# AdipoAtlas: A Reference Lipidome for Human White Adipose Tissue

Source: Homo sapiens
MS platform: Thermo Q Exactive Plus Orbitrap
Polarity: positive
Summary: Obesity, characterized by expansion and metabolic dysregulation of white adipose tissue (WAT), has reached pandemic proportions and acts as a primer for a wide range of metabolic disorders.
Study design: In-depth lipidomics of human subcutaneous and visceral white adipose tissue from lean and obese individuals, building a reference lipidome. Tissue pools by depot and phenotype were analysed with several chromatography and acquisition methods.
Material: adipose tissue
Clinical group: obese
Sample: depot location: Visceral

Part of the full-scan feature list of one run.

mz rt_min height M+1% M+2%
103.956 26.51 6.1e5 - -
121.123 26.56 1.9e6 - -
114.092 26.56 1.5e6 - -
177.055 26.57 2.9e6 - -
102.092 26.57 2.7e6 - -
145.017 26.60 9.5e5 - -
141.000 26.61 5.5e6 - -
223.096 26.61 1.4e6 - -
164.013 26.62 7.9e5 - -
102.092 26.64 3.5e6 - -
121.123 26.64 1.9e6 - -
114.092 26.64 1.6e6 - -
591.496 26.64 7.5e5 - -
171.149 26.64 7.4e5 - -
144.982 26.67 3.7e6 - -
215.089 26.67 1.8e6 - -
159.011 26.68 3.0e6 - -
214.081 26.69 6.0e5 - -
215.089 26.69 1.8e6 - -
118.065 26.70 1.7e6 - -
170.066 26.70 7.4e5 - -
144.982 26.71 3.8e6 - -
223.096 26.72 1.5e6 - -
177.055 26.73 3.1e6 - -
141.000 26.74 5.7e6 - -
177.055 26.75 3.2e6 - -
160.023 26.75 8.8e5 9 -
144.982 26.78 4.0e6 - -
100.076 26.79 6.2e6 - -
159.011 26.81 3.2e6 - -
223.096 26.81 1.5e6 - -
149.023 26.82 2.9e6 - -
102.092 26.82 2.8e6 - -
102.092 26.85 2.1e6 - -
216.923 26.86 9.4e5 - -
149.023 26.88 2.7e6 - -
141.000 26.89 5.5e6 - -
160.023 26.89 8.4e5 - -
159.011 26.90 3.0e6 - -
118.065 26.91 1.7e6 - -
163.028 26.91 5.7e5 - -
223.096 26.94 1.5e6 - -
177.055 26.95 3.0e6 - -
102.092 26.96 3.1e6 - -
121.123 26.96 2.0e6 - -
114.092 26.96 1.6e6 - -
144.982 26.99 4.0e6 - -
214.095 27.00 1.6e6 - -
102.092 27.02 2.3e6 - -
223.096 27.02 1.5e6 - -
214.085 27.03 1.9e6 - -
103.956 27.03 7.1e5 - -
164.013 27.05 7.0e5 - -
114.092 27.06 1.5e6 - -
141.000 27.07 5.6e6 - -
144.982 27.07 3.8e6 - -
159.011 27.08 3.0e6 - -
214.084 27.10 1.9e6 - -
114.092 27.10 1.4e6 - -
144.982 27.12 3.9e6 - -
177.055 27.13 3.1e6 - -
223.096 27.15 1.5e6 - -
141.000 27.16 5.4e6 - -
159.011 27.16 2.9e6 - -
1204.834 27.17 1.2e6 94 -
114.092 27.19 1.5e6 - -
159.011 27.20 3.1e6 - -
1205.833 27.20 7.5e5 34 15
141.000 27.20 5.8e6 - -
102.092 27.21 3.6e6 - -
1202.835 27.21 8.8e5 144 -
214.084 27.24 1.8e6 - -
1203.834 27.24 1.6e6 90 -
144.982 27.27 4.2e6 - -
177.055 27.27 3.0e6 - -
214.084 27.31 2.1e6 - -
217.089 27.31 1.5e6 5 -
158.154 27.35 8.6e5 - -
223.096 27.36 1.5e6 - -
214.085 27.37 1.9e6 - -
214.095 27.40 1.5e6 - -
141.000 27.41 5.7e6 - -
149.023 27.41 2.8e6 - -
102.092 27.42 3.1e6 - -
177.055 27.42 2.9e6 - -
226.951 27.44 5.3e6 3 -
236.071 27.44 3.3e6 - -
159.011 27.44 3.1e6 - -
223.096 27.44 1.5e6 19 -
158.964 27.45 1.1e6 - -
362.926 27.45 1.1e6 - -
430.914 27.45 8.8e5 11 -
177.055 27.45 3.1e6 - -
160.023 27.45 9.8e5 - -
102.092 27.46 3.4e6 - -
212.074 27.46 2.5e6 - -
114.092 27.46 1.6e6 9 -
102.128 27.46 7.6e5 - -
498.901 27.46 5.8e5 - -
164.013 27.48 2.6e6 - -
214.084 27.48 1.8e6 - -
252.045 27.49 1.9e6 12 -
189.097 27.49 1.9e6 10 16
214.085 27.49 1.4e6 - -
159.030 27.49 1.2e6 - -
163.028 27.49 1.1e6 - -
424.897 27.49 7.1e5 - -
194.118 27.49 6.9e5 18 -
272.944 27.49 6.1e5 14 23
103.956 27.50 5.1e6 - -
105.954 27.50 2.1e6 - -
170.066 27.50 1.9e6 6 17
164.921 27.50 6.4e5 - -
125.986 27.51 3.7e6 - -
288.922 27.51 2.1e6 4 -
356.909 27.51 7.3e5 - -
220.934 27.52 1.6e6 6 -
418.880 27.52 7.9e5 - -
102.092 27.52 3.0e6 - -
160.023 27.52 8.3e5 - -
141.000 27.53 5.3e6 - -
350.892 27.53 1.6e6 - -
480.850 27.53 7.0e5 - -
118.065 27.54 1.8e6 12 -
152.947 27.54 1.0e6 - -
163.028 27.56 4.3e6 6 3
214.095 27.56 1.2e6 - -
223.085 27.56 1.1e6 - -
300.915 27.56 6.4e5 - -
205.075 27.57 5.4e6 - -
282.905 27.57 1.3e6 - -
292.986 27.57 8.5e5 - -
542.821 27.57 6.5e5 - -
214.097 27.57 6.1e5 - -
412.863 27.58 9.4e5 - -
102.092 27.58 2.9e6 - -
165.016 27.58 1.9e6 - -
246.101 27.58 8.8e5 - -
144.979 27.59 1.7e6 - -
474.833 27.59 1.1e6 - -
344.875 27.59 8.7e5 - -
183.044 27.59 6.8e5 - -
215.095 27.59 6.0e5 - -
163.028 27.60 4.4e6 - -
204.054 27.60 2.2e6 10 -
274.975 27.60 1.0e6 - -
126.990 27.60 7.1e5 - -
255.944 27.61 1.7e6 - -
273.955 27.61 7.4e5 - -
227.070 27.61 7.4e5 - -
316.002 27.61 6.8e5 - -
101.080 27.61 6.7e5 - -
163.028 27.63 4.3e6 - -
214.917 27.63 2.0e6 - -
362.886 27.63 8.9e5 - -
246.876 27.63 7.2e5 - -
235.913 27.63 6.7e5 - -
160.023 27.63 6.2e5 - -
242.881 27.64 1.7e6 - -
232.928 27.64 1.1e6 - -
233.915 27.64 7.7e5 - -
185.023 27.64 5.7e5 - -
143.997 27.65 3.0e6 - -
224.128 27.65 1.9e6 - -
244.879 27.65 1.4e6 - -
118.065 27.65 2.4e6 - -
149.953 27.67 1.6e6 - -
146.977 27.68 1.3e6 - -
104.959 27.69 1.4e6 - -
266.961 27.69 9.7e5 - -
268.959 27.69 8.0e5 - -
232.120 27.69 7.4e5 - -
131.962 27.70 4.1e6 3 -
151.950 27.70 9.3e5 - -
153.948 27.70 7.3e5 - -
254.907 27.71 1.9e6 - -
192.976 27.71 7.5e5 - -
145.979 27.71 3.4e6 - -
252.909 27.71 2.0e6 - -
226.913 27.71 1.6e6 - -
144.749 27.71 6.6e5 - -
224.914 27.72 1.7e6 - -
190.979 27.72 1.3e6 - -
210.058 27.72 1.1e6 - -
133.960 27.73 1.9e6 - -
147.977 27.74 1.8e6 - -
149.953 27.74 1.5e6 - -
148.953 27.74 6.2e5 - -
144.987 27.76 9.4e5 - -
131.962 27.78 4.2e6 - -
133.960 27.78 1.6e6 - -
214.084 27.78 7.9e5 - -
100.076 27.80 6.2e6 - -
214.095 27.81 6.0e5 - -
189.980 27.82 7.3e5 - -
100.076 27.85 6.0e6 - -
133.960 27.87 1.0e6 - -
133.960 27.90 1.1e6 - -
141.000 27.92 2.6e6 - -
144.979 27.93 1.7e6 - -
